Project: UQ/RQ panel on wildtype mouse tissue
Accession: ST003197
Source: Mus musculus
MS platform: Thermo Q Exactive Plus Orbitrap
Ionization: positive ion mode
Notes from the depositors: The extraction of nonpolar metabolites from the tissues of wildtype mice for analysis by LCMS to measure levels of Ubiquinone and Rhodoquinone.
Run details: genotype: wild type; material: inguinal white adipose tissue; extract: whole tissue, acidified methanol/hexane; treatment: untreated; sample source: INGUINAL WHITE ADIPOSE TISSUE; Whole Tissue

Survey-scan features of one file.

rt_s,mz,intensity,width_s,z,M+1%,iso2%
504,835.584,2.0e4,3,-,-,-
504,783.606,2.0e4,1,-,-,-
504,823.581,1.8e4,1,-,-,-
504,965.722,1.7e4,1,-,-,-
504,971.730,1.6e4,8,-,-,-
505,926.776,3.4e4,1,-,-,-
505,716.554,1.5e4,4,-,-,-
505,809.581,2.5e4,3,-,-,-
505,774.586,1.8e4,2,-,-,-
505,696.495,1.9e4,9,-,-,-
505,843.716,2.4e4,3,-,-,-
505,783.594,2.1e4,2,-,-,-
505,713.449,1.8e4,2,-,-,-
505,946.725,1.7e4,7,-,-,-
505,795.564,1.6e4,2,-,-,-
505,767.540,1.6e4,3,-,-,-
505,810.554,1.5e4,1,-,-,-
505,656.511,1.5e4,1,-,-,-
505,638.614,2.0e4,1,-,-,-
505,635.463,1.7e4,1,-,-,-
505,694.489,1.7e4,12,-,-,-
505,773.557,2.2e4,1,-,-,-
505,691.501,1.6e4,1,-,-,-
505,965.707,1.9e4,1,-,-,-
505,672.522,1.5e4,1,-,-,-
506,851.603,2.0e4,3,-,-,-
506,800.578,1.7e4,3,-,-,-
506,948.678,1.5e4,2,-,-,-
506,872.763,3.3e4,11,-,-,-
506,837.604,3.2e4,5,-,-,-
506,673.486,2.6e4,1,-,-,-
506,797.562,2.3e4,1,-,-,-
506,723.511,2.2e4,13,-,-,-
506,795.597,2.0e4,1,-,-,-
506,969.739,2.0e4,3,-,-,-
506,823.595,1.9e4,2,-,-,-
506,963.715,1.8e4,5,-,-,-
506,651.452,1.8e4,39,-,-,-
506,888.769,1.7e4,2,-,-,-
506,874.806,1.6e4,1,-,-,-
